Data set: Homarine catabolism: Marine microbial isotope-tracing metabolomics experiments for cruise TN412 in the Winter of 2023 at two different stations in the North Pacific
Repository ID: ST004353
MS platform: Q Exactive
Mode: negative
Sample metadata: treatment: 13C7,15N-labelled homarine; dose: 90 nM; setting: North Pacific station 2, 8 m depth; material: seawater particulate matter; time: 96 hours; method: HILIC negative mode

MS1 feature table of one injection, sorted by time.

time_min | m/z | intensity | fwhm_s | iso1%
12.22 | 129.055 | 5.0e4 | 35 | -
12.24 | 146.045 | 3.9e5 | 9 | -
12.24 | 61.002 | 1.6e5 | 9 | -
12.24 | 168.027 | 5.3e4 | 7 | -
12.24 | 283.637 | 4.4e4 | 42 | -
12.25 | 346.056 | 1.5e5 | 15 | -
12.27 | 80.011 | 6.7e4 | 48 | -
12.27 | 162.030 | 5.1e4 | 49 | -
12.27 | 219.088 | 5.1e4 | 7 | -
12.28 | 122.035 | 4.7e5 | 21 | -
12.30 | 117.020 | 8.6e4 | 16 | -
12.30 | 226.918 | 4.5e4 | 31 | -
12.31 | 104.034 | 1.4e5 | 11 | -
12.31 | 198.956 | 6.2e4 | 27 | -
12.33 | 76.990 | 2.8e5 | 78 | -
12.33 | 141.001 | 9.1e4 | 121 | -
12.33 | 255.100 | 5.9e4 | 10 | -
12.33 | 185.046 | 5.8e4 | 16 | -
12.36 | 236.030 | 6.1e4 | 11 | -
12.36 | 129.030 | 5.9e4 | 6 | -
12.36 | 103.029 | 4.7e4 | 17 | -
12.36 | 276.011 | 4.6e4 | 8 | -
12.39 | 118.040 | 4.7e5 | 46 | -
12.39 | 214.081 | 1.0e5 | 14 | -
12.39 | 124.059 | 4.6e4 | 12 | -
12.41 | 76.987 | 4.5e5 | 7 | -
12.41 | 74.024 | 3.8e5 | 21 | -
12.41 | 254.029 | 8.9e4 | 10 | -
12.41 | 141.030 | 6.4e4 | 21 | -
12.41 | 116.034 | 6.0e4 | 29 | -
12.41 | 115.014 | 5.7e4 | 48 | -
12.41 | 123.067 | 5.4e4 | 34 | -
12.41 | 96.911 | 4.8e4 | 8 | -
12.42 | 174.889 | 4.8e4 | 6 | -
12.42 | 267.072 | 4.6e4 | 7 | -
12.44 | 188.056 | 1.4e5 | 14 | -
12.44 | 215.046 | 6.5e4 | 11 | -
12.45 | 146.054 | 7.7e4 | 20 | -
12.45 | 187.073 | 7.1e4 | 39 | -
12.45 | 119.035 | 5.6e4 | 8 | -
12.45 | 149.082 | 5.3e4 | 6 | -
12.45 | 172.070 | 4.6e4 | 28 | -
12.47 | 117.019 | 8.3e4 | 6 | -
12.48 | 91.021 | 1.7e5 | 138 | -
12.48 | 101.060 | 1.3e5 | 65 | -
12.48 | 95.975 | 4.4e4 | 6 | -
12.53 | 272.054 | 2.4e5 | 9 | -
12.53 | 407.096 | 9.6e4 | 10 | -
12.53 | 176.046 | 6.2e4 | 40 | -
12.55 | 187.026 | 5.4e4 | 5 | -
12.58 | 141.066 | 6.1e4 | 14 | -
12.58 | 103.052 | 5.4e4 | 9 | -
12.58 | 197.083 | 5.2e4 | 14 | -
12.59 | 107.024 | 4.5e5 | 89 | -
12.59 | 76.987 | 4.3e5 | 8 | -
12.59 | 147.042 | 3.8e5 | 10 | -
12.59 | 108.019 | 3.7e5 | 22 | -
12.59 | 337.051 | 9.2e4 | 9 | -
12.59 | 149.054 | 9.0e4 | 13 | -
12.59 | 94.040 | 8.9e4 | 45 | -
12.59 | 315.081 | 8.8e4 | 7 | -
12.59 | 199.073 | 6.9e4 | 29 | -
12.59 | 136.014 | 4.8e4 | 9 | -
12.61 | 123.055 | 4.9e5 | 76 | 8
12.61 | 110.035 | 4.5e5 | 74 | -
12.61 | 168.027 | 3.4e5 | 12 | -
12.61 | 94.029 | 1.7e5 | 23 | -
12.61 | 117.020 | 1.4e5 | 5 | -
12.61 | 315.069 | 1.3e5 | 9 | -
12.61 | 202.003 | 1.3e5 | 12 | -
12.61 | 226.018 | 1.0e5 | 13 | -
12.61 | 188.023 | 8.2e4 | 11 | -
12.61 | 85.040 | 7.4e4 | 21 | -
12.61 | 149.035 | 6.7e4 | 28 | -
12.61 | 137.071 | 6.2e4 | 10 | -
12.61 | 237.089 | 6.2e4 | 78 | -
12.61 | 187.081 | 5.5e4 | 7 | -
12.61 | 100.998 | 5.3e4 | 8 | -
12.61 | 217.073 | 4.5e4 | 28 | -
12.62 | 151.062 | 1.6e5 | 15 | -
12.62 | 158.072 | 9.6e4 | 14 | -
12.62 | 204.089 | 8.5e4 | 33 | -
12.62 | 135.019 | 7.7e4 | 14 | -
12.62 | 244.016 | 6.6e4 | 16 | -
12.62 | 180.077 | 5.8e4 | 51 | -
12.62 | 131.043 | 5.6e4 | 19 | -
12.62 | 226.073 | 5.5e4 | 45 | -
12.62 | 164.065 | 5.2e4 | 74 | -
12.62 | 219.088 | 5.1e4 | 21 | -
12.64 | 61.017 | 5.1e5 | 7 | -
12.64 | 186.025 | 4.6e5 | 12 | -
12.64 | 121.028 | 1.1e5 | 12 | -
12.64 | 115.029 | 9.4e4 | 44 | -
12.64 | 151.070 | 5.4e4 | 13 | -
12.64 | 215.068 | 4.9e4 | 33 | -
12.64 | 64.005 | 4.7e4 | 15 | -
12.67 | 214.080 | 1.4e5 | 95 | -
12.67 | 218.105 | 6.8e4 | 24 | -
12.67 | 229.084 | 6.6e4 | 19 | -
12.67 | 131.082 | 5.3e4 | 5 | -
